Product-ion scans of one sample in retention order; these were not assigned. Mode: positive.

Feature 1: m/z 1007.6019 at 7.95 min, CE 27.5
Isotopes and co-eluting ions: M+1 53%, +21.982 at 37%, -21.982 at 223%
strong (>30%): 465.2340 526.2874
medium (5-30%): 167.9797

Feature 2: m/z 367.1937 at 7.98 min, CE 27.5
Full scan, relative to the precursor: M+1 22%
strong (>30%): 367.1937
weak (<5%): 56.9652 57.0703 95.0852 109.1007 116.0792 147.9378 180.9971 187.1436 197.0588 326.1498

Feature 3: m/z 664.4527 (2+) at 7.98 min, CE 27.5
strong (>30%): 184.0730
weak (<5%): 664.4506

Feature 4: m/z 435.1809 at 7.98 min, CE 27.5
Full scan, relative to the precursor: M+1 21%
strong (>30%): 367.1938 435.1814
weak (<5%): 53.0483 80.9472 83.9854 85.0648 133.0852 152.8992 156.9928 315.0898 399.3653

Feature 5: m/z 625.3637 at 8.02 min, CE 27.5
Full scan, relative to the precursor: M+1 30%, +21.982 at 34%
strong (>30%): 261.1263 527.3854
medium (5-30%): 104.1067 159.0580 184.0967 359.1030 527.3020
weak (<5%): 175.0530 183.0410 243.1158 466.2350

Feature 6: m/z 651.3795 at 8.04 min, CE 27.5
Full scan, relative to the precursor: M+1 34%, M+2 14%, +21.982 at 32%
strong (>30%): 261.1261 309.2777 553.4018
medium (5-30%): 159.0578 175.0531 183.0411 184.0726 184.0962 243.1150 359.1032

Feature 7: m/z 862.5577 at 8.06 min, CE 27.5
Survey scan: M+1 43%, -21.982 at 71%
strong (>30%): 184.0730

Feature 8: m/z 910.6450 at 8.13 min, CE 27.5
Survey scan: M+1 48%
strong (>30%): 215.1275 309.2776
medium (5-30%): 184.0732 259.1536
weak (<5%): 303.1801

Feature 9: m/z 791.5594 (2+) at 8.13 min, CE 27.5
strong (>30%): 89.0595 184.0731
medium (5-30%): 57.0701 85.5314 97.2858 133.0856 139.1359 168.2353 195.5459 209.4869 246.5240 332.9991 400.6332 767.1339 876.3317 1443.5721
weak (<5%): 55.4197 57.0560

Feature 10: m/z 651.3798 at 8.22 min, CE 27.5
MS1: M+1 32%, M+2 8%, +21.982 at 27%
strong (>30%): 261.1261 553.4023
medium (5-30%): 159.0585 175.0534 183.0411 184.0963 243.1152 309.2781 359.1030

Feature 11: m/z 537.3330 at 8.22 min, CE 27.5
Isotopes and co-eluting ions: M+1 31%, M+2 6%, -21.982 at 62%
strong (>30%): 537.3322
weak (<5%): 91.0571 104.1064 104.9208 167.0549 184.0730 241.0608 241.1513 282.2776 299.0610 300.0612 323.3525 337.9044 343.0327 407.2718 457.5008 463.2589 519.3198

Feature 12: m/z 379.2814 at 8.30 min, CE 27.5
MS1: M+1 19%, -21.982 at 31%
strong (>30%): 379.2829
medium (5-30%): 80.9478 111.8762 144.0728 146.0053 193.1158 253.9594

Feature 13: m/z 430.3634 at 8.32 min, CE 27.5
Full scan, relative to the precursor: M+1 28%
strong (>30%): 60.0811 82.0252 102.1278 109.0164 121.0999 161.9826 168.0550 277.7687 311.2937 327.3018

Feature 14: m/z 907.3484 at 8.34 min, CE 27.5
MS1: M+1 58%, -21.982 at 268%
strong (>30%): 184.0728 907.3458
medium (5-30%): 104.1069 150.8660 234.8597 247.9192 313.6815 599.9605

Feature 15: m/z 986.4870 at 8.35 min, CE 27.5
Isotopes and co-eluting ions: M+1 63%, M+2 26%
strong (>30%): 102.1275

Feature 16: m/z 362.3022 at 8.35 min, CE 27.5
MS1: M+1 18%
strong (>30%): 362.3015
weak (<5%): 58.9711 166.8271 346.9789

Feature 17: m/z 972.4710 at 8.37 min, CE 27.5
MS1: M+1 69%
strong (>30%): 88.1119

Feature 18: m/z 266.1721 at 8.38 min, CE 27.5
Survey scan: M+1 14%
strong (>30%): 266.1720
weak (<5%): 136.0614 156.1894 243.2789

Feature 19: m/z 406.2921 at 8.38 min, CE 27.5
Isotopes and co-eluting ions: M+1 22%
strong (>30%): 248.1613 266.1720
medium (5-30%): 360.3231 406.2906

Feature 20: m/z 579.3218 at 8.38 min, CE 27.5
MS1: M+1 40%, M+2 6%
strong (>30%): 184.0729 579.3210
medium (5-30%): 70.0249 217.9041 335.8043 511.2841

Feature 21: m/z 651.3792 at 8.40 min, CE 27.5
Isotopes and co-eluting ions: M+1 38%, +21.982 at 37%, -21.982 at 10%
strong (>30%): 261.1260 553.4023
medium (5-30%): 159.0577 183.0408 184.0722 184.0967 309.2783 359.1023
weak (<5%): 175.0535

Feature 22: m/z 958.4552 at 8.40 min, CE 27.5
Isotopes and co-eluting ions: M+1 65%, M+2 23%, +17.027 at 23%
strong (>30%): 74.0964

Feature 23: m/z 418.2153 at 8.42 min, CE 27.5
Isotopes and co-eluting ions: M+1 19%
strong (>30%): 55.9348 239.0358 350.2114 359.1655
medium (5-30%): 72.9371 90.9477 119.0321 146.9733 151.9759 165.9711 183.9814 222.0331 227.0359 295.2657 358.1655

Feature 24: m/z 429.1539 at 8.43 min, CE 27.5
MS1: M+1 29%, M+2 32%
strong (>30%): 85.0284 174.0537 191.0810 192.9768 206.9918 210.9876 309.2797 327.2166 328.2175 383.1491
medium (5-30%): 83.0851 97.0647 196.9717 220.9743 380.9960

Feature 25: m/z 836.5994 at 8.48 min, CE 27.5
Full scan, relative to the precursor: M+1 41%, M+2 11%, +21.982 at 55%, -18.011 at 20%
strong (>30%): 184.0731

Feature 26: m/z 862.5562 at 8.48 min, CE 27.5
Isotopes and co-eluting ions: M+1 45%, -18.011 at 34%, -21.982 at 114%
strong (>30%): 184.0731
medium (5-30%): 86.0964 679.4843

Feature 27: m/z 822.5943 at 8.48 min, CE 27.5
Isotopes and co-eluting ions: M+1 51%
strong (>30%): 184.0730 215.1272 309.2780
medium (5-30%): 259.1548

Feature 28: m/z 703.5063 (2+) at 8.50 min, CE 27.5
strong (>30%): 89.0596 133.0857 177.1112 184.0732
medium (5-30%): 57.0703 71.0855 73.0648 85.1007 87.0439 91.8114 102.0675 117.0908 124.0805 127.4064 185.0769 635.7432 713.5017 824.7905

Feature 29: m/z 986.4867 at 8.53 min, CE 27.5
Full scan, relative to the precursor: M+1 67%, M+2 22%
strong (>30%): 102.1276

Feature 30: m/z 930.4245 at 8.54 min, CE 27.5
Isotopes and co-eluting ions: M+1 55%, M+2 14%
strong (>30%): 119.0853 184.0730
medium (5-30%): 105.9629 121.8364 488.4285 649.2035 689.2419 805.3810 885.3585

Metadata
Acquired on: Thermo Q Exactive Orbitrap
Method: positive mode
Run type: pooled QC
Run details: sample source: Heart; genotype: WT; material: Heart
Data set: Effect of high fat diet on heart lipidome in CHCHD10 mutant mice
